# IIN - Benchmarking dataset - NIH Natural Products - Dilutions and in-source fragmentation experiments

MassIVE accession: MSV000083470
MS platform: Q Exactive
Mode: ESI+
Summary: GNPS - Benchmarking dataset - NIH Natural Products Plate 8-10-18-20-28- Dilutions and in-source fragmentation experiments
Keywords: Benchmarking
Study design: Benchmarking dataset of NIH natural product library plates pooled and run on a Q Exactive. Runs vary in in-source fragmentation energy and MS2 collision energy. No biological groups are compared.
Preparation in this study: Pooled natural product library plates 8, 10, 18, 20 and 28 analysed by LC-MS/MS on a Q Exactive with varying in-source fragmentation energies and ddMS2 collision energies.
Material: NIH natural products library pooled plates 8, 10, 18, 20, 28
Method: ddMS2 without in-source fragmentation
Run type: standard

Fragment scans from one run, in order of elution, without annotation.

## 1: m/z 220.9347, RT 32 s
Product m/z | relative abundance
---: | ---:
61.0109 | 25
63.0068 | 14
79.0214 | 25
90.9766 | 999
101.0031 | 32
145.9785 | 11
159.0067 | 103
160.9528 | 13
161.0023 | 660
184.0178 | 15
202.9240 | 18
202.9954 | 13
205.9824 | 92

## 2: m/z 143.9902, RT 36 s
Product m/z | relative abundance
---: | ---:
61.0111 | 72
62.0189 | 999
63.9981 | 60
69.9343 | 37
70.0654 | 71
79.0214 | 761
88.9525 | 51
104.9830 | 43
106.9759 | 65
108.9975 | 45
113.9885 | 635
114.9139 | 50
115.9812 | 323
116.0051 | 43
122.9937 | 485
132.9244 | 411
135.0009 | 35
135.9476 | 33

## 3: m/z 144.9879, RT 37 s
Product m/z | relative abundance
---: | ---:
61.0111 | 76
62.0189 | 999
63.0222 | 17
63.9981 | 50
70.9582 | 23
71.9296 | 37
72.9373 | 32
79.0213 | 753
80.0247 | 14
90.9476 | 68
105.9806 | 62
108.9583 | 20
114.9861 | 737
116.9091 | 60
123.9914 | 424
134.9196 | 438
135.9284 | 25
137.9431 | 29

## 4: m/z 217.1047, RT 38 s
Product m/z | relative abundance
---: | ---:
61.0111 | 109
97.0076 | 11
99.0804 | 16
139.0000 | 64
157.0110 | 873
158.0293 | 30
180.0267 | 32
199.0035 | 22
217.1047 | 999

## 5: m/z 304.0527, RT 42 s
Product m/z | relative abundance
---: | ---:
85.0514 | 17
97.9906 | 20
116.0021 | 27
120.9368 | 21
134.0123 | 25
161.8521 | 18
176.8997 | 19
182.0488 | 22
198.0444 | 19
208.0274 | 22
226.0384 | 191
244.0493 | 999
247.1531 | 20
258.1089 | 34
262.0596 | 165
267.0652 | 43
286.1045 | 103
304.0570 | 29

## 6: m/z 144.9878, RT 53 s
Product m/z | relative abundance
---: | ---:
61.0111 | 74
62.0189 | 999
63.0223 | 22
63.9981 | 52
70.9582 | 19
71.9295 | 29
72.9372 | 26
79.0214 | 742
90.9477 | 64
105.9806 | 47
114.9861 | 654
115.9816 | 19
116.9090 | 43
121.9660 | 48
122.0192 | 130
123.9914 | 549
134.9197 | 420
137.9430 | 20

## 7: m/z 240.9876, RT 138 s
Product m/z | relative abundance
---: | ---:
56.9652 | 10
84.9597 | 661
102.9701 | 126
120.9808 | 39
134.9784 | 12
152.9892 | 13
162.9735 | 378
180.9840 | 999
198.9947 | 81
203.9998 | 56

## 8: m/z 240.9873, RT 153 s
Product m/z | relative abundance
---: | ---:
56.9652 | 20
74.9651 | 11
84.9597 | 739
102.9701 | 114
120.9809 | 57
120.9883 | 10
134.9786 | 13
152.9886 | 12
162.9734 | 350
180.9840 | 999
198.9946 | 81
202.0772 | 13
204.0004 | 44

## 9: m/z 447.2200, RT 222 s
Product m/z | relative abundance
---: | ---:
51.6801 | 52
60.6725 | 48
73.4721 | 50
98.5688 | 54
271.0593 | 128
285.0750 | 167
447.2213 | 999

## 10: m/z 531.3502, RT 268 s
Product m/z | relative abundance
---: | ---:
100.0250 | 91
161.0060 | 69
203.0522 | 189
277.0509 | 88
351.2881 | 161
531.3512 | 999

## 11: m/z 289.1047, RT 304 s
Product m/z | relative abundance
---: | ---:
52.0715 | 35
90.9766 | 999
204.0394 | 87
220.9347 | 217
225.1374 | 37
289.1044 | 649

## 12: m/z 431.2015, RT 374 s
Product m/z | relative abundance
---: | ---:
90.9765 | 67
103.1286 | 31
229.0811 | 256
247.0916 | 999
336.8698 | 38
431.2007 | 527

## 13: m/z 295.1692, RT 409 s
Product m/z | relative abundance
---: | ---:
81.0701 | 102
91.0543 | 102
105.0700 | 100
119.0854 | 138
135.0804 | 205
145.1010 | 104
147.0805 | 179
161.0964 | 115
173.0958 | 197
187.1116 | 176
195.1165 | 114
199.1119 | 498
201.1269 | 190
211.1117 | 103
249.1632 | 177
267.1745 | 166
277.1586 | 343
295.1717 | 999

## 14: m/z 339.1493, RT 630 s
Product m/z | relative abundance
---: | ---:
61.9159 | 14
81.0703 | 15
109.0647 | 25
110.0683 | 17
131.0488 | 43
132.0528 | 34
152.1571 | 14
192.0374 | 32
192.0728 | 19
193.0386 | 27
206.0897 | 18
216.0735 | 20
233.0807 | 150
234.0842 | 525
235.0864 | 783
297.1373 | 21
309.1043 | 16
339.1495 | 999

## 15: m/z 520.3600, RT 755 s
Product m/z | relative abundance
---: | ---:
126.0120 | 32
153.9706 | 26
163.0765 | 38
178.0986 | 49
247.2040 | 38
287.0452 | 31
417.2984 | 188
433.2927 | 999
520.3618 | 267

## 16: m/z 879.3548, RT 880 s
Product m/z | relative abundance
---: | ---:
162.9800 | 21
227.0474 | 34
227.0701 | 823
249.0521 | 999
267.0636 | 35
340.2437 | 24
351.1206 | 56
384.9575 | 23
446.6564 | 20
451.1719 | 480
482.1451 | 22

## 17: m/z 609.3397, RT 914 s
Product m/z | relative abundance
---: | ---:
64.9778 | 186
200.9520 | 162
231.9197 | 71
609.3384 | 999

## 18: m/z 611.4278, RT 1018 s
Product m/z | relative abundance
---: | ---:
59.9503 | 22
192.8431 | 32
245.2290 | 32
299.1978 | 999
299.2317 | 63
317.2075 | 53
335.2189 | 385
450.0152 | 30
451.9498 | 29
611.4260 | 177

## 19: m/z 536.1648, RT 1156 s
Product m/z | relative abundance
---: | ---:
73.0471 | 85
91.0573 | 228
149.0447 | 158
167.0553 | 416
221.0836 | 24
223.0634 | 38
225.0431 | 50
239.0946 | 92
281.0507 | 120
283.0305 | 55
299.0615 | 999
342.9962 | 11
344.9763 | 124
359.0285 | 85
415.0368 | 82
503.1116 | 11

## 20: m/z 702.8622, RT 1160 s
Product m/z | relative abundance
---: | ---:
90.9766 | 377
158.9639 | 460
226.9513 | 999
294.9379 | 53
362.9257 | 144
403.7015 | 11
430.9108 | 23
517.8431 | 10

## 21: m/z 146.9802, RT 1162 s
Product m/z | relative abundance
---: | ---:
64.9276 | 98
97.0075 | 49
105.9536 | 52
106.0041 | 10
122.0191 | 42
123.9643 | 489
124.0148 | 999
142.0254 | 138
146.9803 | 28
